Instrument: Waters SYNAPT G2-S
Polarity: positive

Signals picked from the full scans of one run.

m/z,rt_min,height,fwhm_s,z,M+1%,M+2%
684.554,19.09,5.1e2,32,-,-,-
308.025,19.09,4.5e2,53,-,-,-
584.470,19.09,3.8e2,42,-,-,-
107.061,19.09,3.1e2,37,-,-,-
348.324,19.15,1.2e3,232,-,-,-
399.252,19.15,7.9e2,85,-,-,-
824.777,19.15,6.6e2,69,-,-,-
335.166,19.15,5.1e2,117,-,-,-
453.209,19.15,5.1e2,44,-,-,-
371.324,19.15,4.7e2,109,-,-,-
792.666,19.15,4.5e2,72,-,-,-
279.207,19.15,4.4e2,29,-,-,-
732.541,19.15,3.7e2,110,-,-,-
399.248,19.21,1.0e3,245,-,-,-
824.767,19.21,9.9e2,171,-,-,-
487.501,19.21,8.9e2,65,-,-,-
644.490,19.21,7.1e2,42,-,-,-
696.434,19.21,5.2e2,44,-,-,-
311.268,19.21,4.7e2,82,-,-,-
274.171,19.21,4.2e2,94,-,-,-
253.142,19.21,3.2e2,17,-,-,-
324.229,19.21,3.1e2,61,-,-,-
331.207,19.29,1.2e3,168,-,-,-
693.176,19.29,1.1e3,60,-,-,-
237.232,19.29,9.8e2,252,-,-,-
198.991,19.29,5.7e2,203,-,-,-
540.443,19.29,5.2e2,215,-,-,-
181.157,19.29,4.6e2,72,-,-,-
577.366,19.29,4.5e2,32,-,-,-
401.262,19.29,3.5e2,25,-,-,-
381.249,19.29,3.4e2,36,-,-,-
368.424,19.35,1.3e3,131,-,-,-
306.305,19.35,1.3e3,195,-,-,-
787.595,19.35,4.8e2,25,-,-,-
806.715,19.35,4.0e2,33,-,-,-
241.235,19.35,3.7e2,82,-,-,-
651.140,19.35,3.5e2,29,-,-,-
208.032,19.35,3.1e2,73,-,-,-
631.107,19.43,7.3e2,40,-,-,-
210.171,19.43,4.2e2,60,-,-,-
552.634,19.43,4.2e2,57,-,-,-
253.193,19.43,3.6e2,65,-,-,-
496.417,19.43,3.5e2,49,-,-,-
409.275,19.43,3.2e2,25,-,-,-
705.138,19.49,1.1e3,40,-,-,-
313.320,19.49,7.2e2,29,-,-,-
753.235,19.49,5.7e2,171,-,-,-
822.738,19.49,5.3e2,28,-,-,-
236.201,19.49,4.4e2,65,-,-,-
277.188,19.49,4.0e2,42,-,-,-
188.128,19.49,3.9e2,42,-,-,-
453.202,19.49,3.8e2,15,-,-,-
690.192,19.57,7.3e2,131,-,-,-
149.082,19.57,7.2e2,40,-,-,-
101.060,19.57,5.8e2,40,-,-,-
838.775,19.57,4.9e2,73,-,-,-
457.301,19.57,4.9e2,37,-,-,-
166.109,19.57,3.8e2,24,-,-,-
221.137,19.57,3.0e2,49,-,-,-
369.427,19.63,4.4e2,49,-,-,-
789.617,19.63,3.9e2,25,-,-,-
665.454,19.63,3.9e2,24,-,-,-
395.165,19.63,3.8e2,85,-,-,-
379.193,19.63,3.8e2,65,-,-,-
264.195,19.63,3.3e2,65,-,-,-
526.431,19.63,3.3e2,45,-,-,-
706.129,19.68,1.5e3,138,-,-,-
810.755,19.68,6.9e2,20,-,-,-
837.223,19.68,6.8e2,32,-,-,-
808.732,19.68,5.7e2,49,-,-,-
786.584,19.68,4.2e2,20,-,-,-
318.279,19.68,3.7e2,62,-,-,-
225.161,19.68,3.7e2,24,-,-,-
362.368,19.76,6.0e2,163,-,-,-
611.355,19.76,5.8e2,102,-,-,-
259.281,19.76,5.4e2,102,-,-,-
823.761,19.76,4.8e2,45,-,-,-
795.722,19.76,4.7e2,90,-,-,-
520.136,19.76,4.3e2,77,-,-,-
166.134,19.76,4.0e2,24,-,-,-
239.175,19.76,3.3e2,24,-,-,-
608.385,19.82,6.8e2,60,-,-,-
824.756,19.82,6.2e2,57,-,-,-
848.774,19.82,5.7e2,40,-,-,-
226.143,19.82,4.7e2,32,-,-,-
797.738,19.82,4.2e2,33,-,-,-
502.367,19.82,3.8e2,17,-,-,-
451.359,19.82,3.6e2,28,-,-,-
307.199,19.82,3.5e2,60,-,-,-
320.291,19.82,3.1e2,20,-,-,-
503.306,19.82,3.0e2,32,-,-,-
193.145,19.90,7.3e2,94,-,-,-
355.215,19.90,4.4e2,40,-,-,-
615.175,19.90,4.4e2,69,-,-,-
515.527,19.96,8.7e2,24,-,-,-
430.090,19.96,4.7e2,37,-,-,-
787.595,19.96,4.5e2,45,-,-,-
740.463,19.96,4.1e2,64,-,-,-
485.351,19.96,3.5e2,32,-,-,-
628.501,19.96,3.4e2,28,-,-,-
